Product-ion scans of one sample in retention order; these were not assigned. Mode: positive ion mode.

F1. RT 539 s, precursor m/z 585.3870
101.019 12;
153.050 12;
195.171 12;
201.139 13;
206.117 13;
216.142 13;
233.015 13;
263.137 24;
293.171 15;
308.046 12;
309.124 15;
317.187 30;
335.196 14;
337.200 12;
364.239 13;
410.217 13;
421.255 100;
422.258 11

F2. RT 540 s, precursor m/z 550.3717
125.006 20;
188.146 20;
191.142 18;
235.137 18;
251.221 18;
258.146 21;
264.204 21;
276.166 29;
281.141 23;
291.164 20;
304.152 24;
305.162 24;
322.206 21;
324.171 18;
332.216 28;
378.224 100;
436.376 22;
489.311 20

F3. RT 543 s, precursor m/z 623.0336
145.999 22;
160.983 29;
167.823 24;
210.095 24;
242.281 25;
264.273 55;
272.128 24;
279.133 36;
282.276 39;
289.941 30;
393.976 33;
415.978 26;
433.975 22;
477.993 37;
540.007 100;
541.010 25;
558.020 32;
623.034 70

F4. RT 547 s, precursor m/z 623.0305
146.090 14;
165.066 16;
191.109 19;
239.089 16;
264.267 63;
270.111 20;
280.156 17;
321.168 16;
322.172 20;
329.183 14;
345.178 19;
422.334 15;
540.004 31;
547.367 14;
587.603 18;
605.609 21;
621.355 29;
623.033 100

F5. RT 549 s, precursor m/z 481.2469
91.056 10;
140.070 12;
143.083 12;
144.090 11;
159.086 22;
173.091 12;
184.074 12;
275.081 18;
276.086 11;
282.277 12;
301.784 14;
313.150 11;
316.296 11;
403.241 11;
425.187 27;
426.186 16;
479.262 13;
481.248 100

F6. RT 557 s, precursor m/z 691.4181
115.077 14;
159.877 11;
184.072 29;
191.076 17;
223.783 12;
261.118 15;
279.125 16;
297.161 12;
313.273 11;
325.120 13;
363.257 12;
414.252 12;
447.187 18;
447.284 13;
688.442 13;
689.442 15;
689.640 13;
691.417 100

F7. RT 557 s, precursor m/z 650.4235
182.084 20;
252.265 23;
262.260 17;
263.226 17;
264.268 100;
265.268 26;
282.280 55;
284.158 26;
344.159 21;
453.237 17;
456.296 32;
568.416 38;
569.427 25;
590.404 32;
591.399 23;
632.630 19;
647.442 19;
650.426 32

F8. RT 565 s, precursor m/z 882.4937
146.109 13;
198.859 12;
223.085 16;
246.913 23;
263.172 14;
268.005 19;
303.978 12;
305.981 100;
306.988 26;
317.970 13;
386.208 17;
455.178 13;
520.200 13;
549.183 13;
579.229 13;
626.247 14;
685.416 13;
882.495 36

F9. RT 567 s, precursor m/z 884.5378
226.216 14;
244.274 9;
249.189 9;
283.018 11;
305.979 65;
306.979 16;
437.194 13;
453.164 11;
455.168 9;
471.237 9;
472.904 9;
474.245 9;
518.337 10;
577.555 9;
606.547 10;
882.502 24;
882.649 11;
884.536 100

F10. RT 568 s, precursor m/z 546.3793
121.065 25;
139.078 24;
163.077 18;
183.063 56;
184.069 22;
185.083 43;
191.068 17;
227.099 24;
251.154 16;
265.138 16;
432.235 27;
434.249 57;
435.256 15;
437.224 16;
489.319 19;
543.422 26;
544.359 30;
546.374 100

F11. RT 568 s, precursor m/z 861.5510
184.074 47;
197.070 22;
259.168 16;
267.120 15;
415.174 100;
416.178 36;
417.199 14;
471.236 73;
472.242 29;
527.301 53;
528.306 29;
563.228 32;
581.234 55;
582.243 14;
605.552 14;
619.289 31;
637.298 24;
675.351 19

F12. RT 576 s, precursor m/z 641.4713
124.085 17;
130.070 12;
152.102 12;
232.134 16;
234.154 48;
241.116 10;
262.073 12;
262.143 35;
264.263 16;
278.134 11;
280.155 100;
281.155 13;
298.162 12;
320.147 12;
322.165 14;
342.197 12;
477.325 15;
632.486 16

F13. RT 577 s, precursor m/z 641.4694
133.087 16;
159.809 14;
208.140 13;
216.137 16;
234.147 43;
262.145 22;
274.141 13;
278.141 15;
280.154 100;
281.159 26;
298.168 27;
301.142 11;
339.162 21;
403.259 12;
477.320 60;
478.316 16;
586.393 18;
639.435 17

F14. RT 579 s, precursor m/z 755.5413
117.090 8;
175.136 18;
184.074 100;
185.114 6;
215.145 6;
229.141 7;
233.173 8;
239.889 6;
242.287 8;
244.161 11;
271.240 7;
273.186 10;
380.172 8;
381.170 7;
436.229 14;
697.481 9;
753.464 7;
753.529 6

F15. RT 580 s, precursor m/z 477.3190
153.054 49;
155.098 12;
171.070 13;
181.096 14;
183.132 11;
207.206 12;
225.192 13;
231.004 12;
235.119 14;
248.052 12;
253.067 22;
254.137 13;
306.174 13;
311.295 21;
365.190 45;
367.201 12;
417.308 12;
477.319 100

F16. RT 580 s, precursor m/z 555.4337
163.112 25;
177.091 16;
179.109 17;
181.121 30;
190.125 28;
197.083 17;
206.118 33;
208.136 30;
234.113 77;
235.122 19;
236.126 100;
254.137 96;
255.138 33;
334.125 39;
441.267 27;
446.251 84;
447.249 20;
553.395 18

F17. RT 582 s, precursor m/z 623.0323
216.135 25;
217.141 20;
232.138 23;
233.132 23;
234.150 24;
244.134 48;
262.145 46;
264.267 100;
280.153 75;
298.165 31;
335.195 37;
455.985 21;
465.341 31;
475.995 24;
540.008 26;
558.019 29;
620.366 26;
623.034 47

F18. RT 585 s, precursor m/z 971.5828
129.068 15;
159.079 13;
254.822 15;
259.168 100;
260.168 17;
270.172 14;
491.746 13;
518.510 14;
531.279 14;
560.398 13;
580.037 14;
705.556 14;
766.445 13;
882.498 15;
938.585 39;
939.594 21;
967.589 13;
971.584 86

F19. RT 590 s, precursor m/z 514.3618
124.088 100;
125.087 16;
125.106 8;
142.919 7;
149.029 28;
150.028 12;
210.112 8;
253.140 10;
256.262 8;
257.265 11;
300.253 10;
303.305 10;
313.206 10;
326.168 9;
412.264 8;
415.252 8;
426.795 8;
507.990 7

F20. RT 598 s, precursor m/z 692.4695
89.047 16;
155.128 16;
157.122 15;
235.177 15;
239.243 21;
265.252 17;
364.197 15;
396.278 22;
496.262 15;
499.353 21;
520.321 17;
610.461 27;
632.449 94;
633.461 35;
689.448 15;
689.512 63;
690.518 41;
692.466 100

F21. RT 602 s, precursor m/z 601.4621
96.018 9;
125.059 9;
176.075 8;
186.059 9;
191.071 9;
196.104 9;
217.122 10;
265.265 9;
316.989 10;
364.262 11;
385.302 11;
399.366 8;
413.266 8;
421.259 9;
424.261 10;
446.247 9;
574.447 15;
601.465 100

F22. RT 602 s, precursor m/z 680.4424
151.074 17;
195.101 23;
237.072 25;
239.091 60;
257.101 27;
265.304 19;
321.156 20;
323.184 18;
339.333 18;
340.357 23;
477.319 20;
577.470 21;
617.399 20;
618.402 21;
677.416 36;
678.416 26;
678.646 17;
680.444 100

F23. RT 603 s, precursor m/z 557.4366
95.087 3;
117.094 4;
177.110 8;
201.037 4;
203.107 4;
296.157 3;
355.273 4;
363.177 7;
430.886 4;
443.312 4;
484.393 5;
496.353 4;
528.217 4;
554.549 4;
555.404 4;
555.460 5;
555.573 9;
557.438 100

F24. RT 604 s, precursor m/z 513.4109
133.075 4;
171.122 6;
247.838 4;
256.263 7;
274.269 4;
283.303 4;
287.272 5;
313.237 4;
356.431 6;
381.196 4;
381.794 4;
385.204 5;
388.970 5;
401.216 6;
413.386 5;
457.327 6;
470.352 4;
513.412 100

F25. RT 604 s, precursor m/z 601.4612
117.085 14;
133.086 15;
153.057 13;
163.115 19;
177.163 15;
191.065 17;
202.081 15;
207.102 15;
242.284 13;
243.110 14;
276.152 13;
279.209 15;
304.226 13;
307.330 15;
322.164 17;
409.926 14;
421.256 40;
601.464 100

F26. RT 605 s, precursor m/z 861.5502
415.175 100;
416.177 25;
471.237 88;
472.239 24;
527.299 85;
528.302 30;
529.309 15;
563.227 26;
564.230 9;
581.234 47;
582.239 10;
619.290 24;
637.299 21;
638.301 9;
675.349 24;
676.350 18;
731.415 18;
861.549 17

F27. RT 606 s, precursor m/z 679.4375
139.111 12;
191.071 13;
193.085 24;
221.081 15;
237.074 14;
239.091 88;
273.191 12;
279.084 11;
292.293 20;
313.167 12;
338.336 16;
552.328 12;
617.384 14;
620.427 25;
635.006 13;
676.593 13;
677.419 44;
679.438 100

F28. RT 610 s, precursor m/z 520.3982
149.093 12;
190.123 15;
191.106 27;
204.141 10;
208.066 10;
208.131 14;
209.171 10;
232.133 13;
250.144 100;
251.148 17;
255.165 10;
278.144 20;
279.143 10;
296.149 23;
398.394 11;
408.271 13;
459.343 13;
520.399 33

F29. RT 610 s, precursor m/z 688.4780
157.122 6;
181.088 5;
251.095 11;
269.103 7;
308.151 7;
309.160 11;
516.329 6;
535.485 5;
573.398 8;
576.346 8;
577.347 6;
628.451 8;
629.463 9;
631.415 6;
685.437 10;
685.627 6;
686.458 27;
688.472 100

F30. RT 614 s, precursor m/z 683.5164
104.042 12;
157.119 14;
216.134 14;
251.088 22;
261.111 12;
262.144 28;
269.098 29;
280.150 25;
288.121 15;
290.137 36;
308.148 100;
309.151 23;
325.154 15;
364.206 13;
382.223 18;
576.352 14;
627.439 12;
628.452 18

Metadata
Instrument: maXis
Run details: run type: blank
Study: CF Strains ASM Media
Tags: Cystic Fibrosis, isolates, pathogen
